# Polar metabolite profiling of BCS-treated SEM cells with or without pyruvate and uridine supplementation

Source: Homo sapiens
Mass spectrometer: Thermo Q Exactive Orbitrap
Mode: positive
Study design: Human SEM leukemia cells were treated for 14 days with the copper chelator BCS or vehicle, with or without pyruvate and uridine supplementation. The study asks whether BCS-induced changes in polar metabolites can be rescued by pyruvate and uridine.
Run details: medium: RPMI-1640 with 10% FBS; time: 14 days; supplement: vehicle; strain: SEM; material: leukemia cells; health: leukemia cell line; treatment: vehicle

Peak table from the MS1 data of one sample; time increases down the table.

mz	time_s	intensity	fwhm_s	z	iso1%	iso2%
255.008	619	1.2e5	26	-	-	-
301.065	619	1.0e5	15	-	-	-
388.143	619	4.7e4	11	-	-	-
123.099	619	4.5e4	110	-	-	-
261.241	619	4.1e4	30	-	-	-
365.066	620	2.4e5	23	-	-	-
89.034	620	4.1e4	20	-	-	-
757.079	622	2.3e5	11	1	23	-
276.117	622	1.6e5	27	-	-	-
597.997	622	1.6e5	26	-	-	-
424.087	622	1.2e5	17	-	-	-
301.076	622	4.5e4	8	-	-	-
156.987	622	4.1e4	17	-	-	-
295.112	623	5.6e5	11	-	-	-
260.075	623	5.5e5	11	-	-	-
322.075	623	5.4e5	9	-	-	-
303.081	623	4.6e5	11	-	-	-
508.070	623	3.3e5	6	-	-	-
88.112	623	2.9e5	75	-	-	-
368.080	623	2.7e5	15	-	-	-
365.080	623	2.4e5	11	-	-	-
164.103	623	2.3e5	12	-	-	-
257.076	623	1.9e5	11	-	-	-
154.044	623	1.6e5	512	-	-	-
206.065	623	1.6e5	33	-	-	-
339.101	623	1.5e5	11	-	-	-
340.085	623	1.5e5	14	-	-	-
304.064	623	1.4e5	11	-	-	-
251.086	623	1.2e5	12	-	-	-
384.074	623	1.2e5	11	-	-	-
235.092	623	1.1e5	14	-	-	-
276.070	623	1.1e5	24	-	-	-
167.081	623	9.4e4	9	-	-	-
153.065	623	7.1e4	20	-	-	-
173.055	623	6.7e4	27	-	-	-
249.044	623	6.5e4	11	-	-	-
176.091	623	5.2e4	18	-	-	-
222.028	623	5.1e4	14	-	-	-
291.081	623	4.7e4	8	-	-	-
262.150	623	4.6e4	6	-	-	-
279.179	623	4.1e4	377	-	-	-
403.302	623	4.1e4	17	-	-	-
186.148	623	4.1e4	131	-	-	-
284.098	623	4.1e4	15	-	-	-
231.010	625	5.1e5	12	-	-	-
277.138	625	1.0e5	11	-	-	-
248.123	625	8.6e4	18	-	-	-
187.071	625	7.6e4	12	-	-	-
209.003	626	1.2e5	14	-	-	-
252.992	626	7.1e4	17	-	-	-
347.165	626	6.4e4	6	-	-	-
414.074	626	6.1e4	11	-	-	-
363.051	626	4.8e4	17	-	-	-
210.100	626	3.9e4	20	-	-	-
232.081	628	5.7e5	11	-	-	-
216.086	628	4.7e5	12	-	-	-
289.054	628	4.6e5	9	-	-	-
133.060	628	4.0e5	9	-	-	-
113.107	628	3.9e5	638	-	-	-
296.096	628	3.6e5	11	-	-	-
131.053	628	3.3e5	11	-	-	-
104.107	628	3.2e5	6	-	-	-
259.091	628	2.8e5	12	-	-	-
154.074	628	2.6e5	9	-	-	-
132.076	628	2.6e5	8	-	-	-
279.089	628	2.5e5	11	-	-	-
247.092	628	2.1e5	6	-	-	-
171.076	628	1.9e5	11	-	-	-
332.059	628	1.8e5	20	-	-	-
300.067	628	1.6e5	6	-	-	-
101.071	628	1.5e5	6	-	-	-
112.039	628	1.4e5	14	-	-	-
233.076	628	1.2e5	11	-	-	-
129.066	628	1.1e5	11	-	-	-
185.091	628	1.1e5	12	-	-	-
234.096	628	9.0e4	11	-	-	-
203.066	628	7.8e4	12	-	-	-
212.212	628	6.1e4	307	-	-	-
141.066	628	6.1e4	23	-	-	-
457.302	628	5.3e4	150	-	-	-
268.102	628	5.3e4	35	-	-	-
130.122	628	4.5e4	70	-	-	-
156.138	628	4.2e4	15	-	-	-
204.134	628	4.2e4	17	-	-	-
318.078	628	4.0e4	34	-	-	-
115.050	628	3.8e4	249	-	-	-
349.052	629	5.2e4	9	-	-	-
146.165	632	1.9e5	20	-	-	-
390.062	632	1.6e5	46	-	-	-
232.140	632	1.4e5	17	-	-	-
181.008	632	3.8e4	11	-	-	-
221.076	634	2.1e5	14	-	-	-
142.026	634	7.2e4	17	-	-	-
129.138	634	5.5e4	26	-	-	-
243.058	634	3.8e4	8	-	-	-
294.226	637	3.8e4	433	-	-	-
89.107	638	1.4e5	27	-	-	-
262.102	638	1.2e5	30	-	-	-
164.084	638	7.5e4	50	-	-	-
250.050	638	7.2e4	26	-	-	-
285.092	638	7.2e4	18	-	-	-
385.001	638	4.8e4	12	-	-	-
402.031	638	4.7e4	15	-	-	-
70.065	638	4.7e4	12	-	-	-
136.075	638	4.1e4	431	-	-	-
265.110	638	4.0e4	27	-	-	-
234.076	640	3.3e5	15	-	-	-
335.072	640	3.2e5	11	-	-	-
214.032	640	2.4e5	15	-	-	-
248.087	640	2.1e5	11	-	-	-
475.093	640	1.2e5	12	-	-	-
233.026	640	1.1e5	14	-	-	-
391.099	640	1.1e5	9	-	-	-
261.120	640	1.1e5	15	-	-	-
319.159	640	9.4e4	9	-	-	-
357.053	640	9.0e4	9	-	-	-
307.025	640	7.1e4	14	-	-	-
110.071	640	5.5e4	46	-	-	-
263.049	640	5.5e4	11	-	-	-
868.129	640	5.2e4	8	-	-	-
164.091	640	4.3e4	34	-	-	-
152.056	640	4.0e4	18	-	-	-
248.016	640	3.9e4	14	-	-	-
281.029	641	3.2e5	9	-	-	-
290.145	641	2.7e5	11	-	-	-
230.026	641	2.3e5	14	-	-	-
337.029	641	1.2e5	11	-	-	-
383.114	641	1.1e5	9	-	-	-
354.037	641	8.4e4	14	-	-	-
301.015	641	7.5e4	12	-	-	-
283.018	641	7.1e4	11	-	-	-
246.000	641	6.9e4	15	-	-	-
387.068	641	6.8e4	9	-	-	-
243.025	641	6.6e4	11	-	-	-
297.002	641	5.4e4	8	-	-	-
118.065	641	4.2e4	29	-	-	-
219.026	641	4.1e4	6	-	-	-
164.128	643	1.0e5	31	-	-	-
244.066	643	9.5e4	12	-	-	-
347.056	643	8.7e4	24	-	-	-
338.075	643	7.3e4	6	-	-	-
134.027	643	5.7e4	8	-	-	-
337.060	643	4.9e4	6	-	-	-
245.056	643	4.6e4	9	-	-	-
386.990	643	4.2e4	9	-	-	-
154.086	643	4.0e4	159	-	-	-
365.008	643	3.9e4	6	-	-	-
184.048	644	2.5e5	9	-	-	-
369.051	644	1.4e5	11	-	-	-
262.139	644	1.3e5	11	-	-	-
160.075	644	9.8e4	41	-	-	-
245.026	644	7.0e4	9	-	-	-
160.096	644	4.5e4	194	-	-	-
156.101	644	4.4e4	433	-	-	-
398.991	644	4.1e4	9	-	-	-
299.036	646	3.9e5	11	1	12	-
347.070	646	1.2e5	14	-	-	-
315.010	646	1.1e5	9	-	-	-
304.160	646	8.2e4	14	-	-	-
277.054	648	1.9e5	12	-	-	-
142.948	648	9.1e4	15	-	-	-
294.081	648	6.1e4	24	-	-	-
196.126	648	4.4e4	448	-	-	-
221.138	648	4.1e4	318	-	-	-
322.111	649	1.2e5	12	-	-	-
389.128	649	5.4e4	11	-	-	-
309.039	651	5.1e4	173	-	-	-
447.065	652	1.1e5	11	-	-	-
324.057	652	6.7e4	12	-	-	-
342.101	654	4.2e4	29	-	-	-
252.992	655	4.0e5	11	-	-	-
181.008	655	2.6e5	11	-	-	-
482.995	655	1.1e5	11	-	-	-
268.966	655	7.5e4	11	-	-	-
261.071	655	7.4e4	12	-	-	-
165.051	655	7.2e4	24	-	-	-
461.000	655	7.0e4	9	-	-	-
414.949	655	6.5e4	9	-	-	-
200.040	655	5.9e4	17	-	-	-
392.967	655	5.5e4	6	-	-	-
196.982	655	4.0e4	9	-	-	-
567.108	655	4.0e4	49	-	-	-
340.085	657	1.8e5	12	-	-	-
389.078	657	1.5e5	12	-	-	-
205.081	657	9.5e4	11	-	-	-
454.996	657	7.5e4	12	-	-	-
468.998	657	6.3e4	8	-	-	-
348.054	657	5.5e4	9	-	-	-
476.977	657	5.4e4	9	-	-	-
313.028	657	5.3e4	11	-	-	-
360.138	657	4.6e4	12	-	-	-
241.066	657	4.6e4	18	-	-	-
276.154	657	4.3e4	8	-	-	-
367.095	658	2.4e5	32	1	13	-
447.016	658	1.6e5	8	-	-	-
273.036	658	1.5e5	14	-	-	-
349.085	658	1.3e5	14	-	-	-
337.029	658	1.1e5	12	-	-	-
190.034	658	1.0e5	12	-	-	-
208.045	658	7.8e4	14	-	-	-
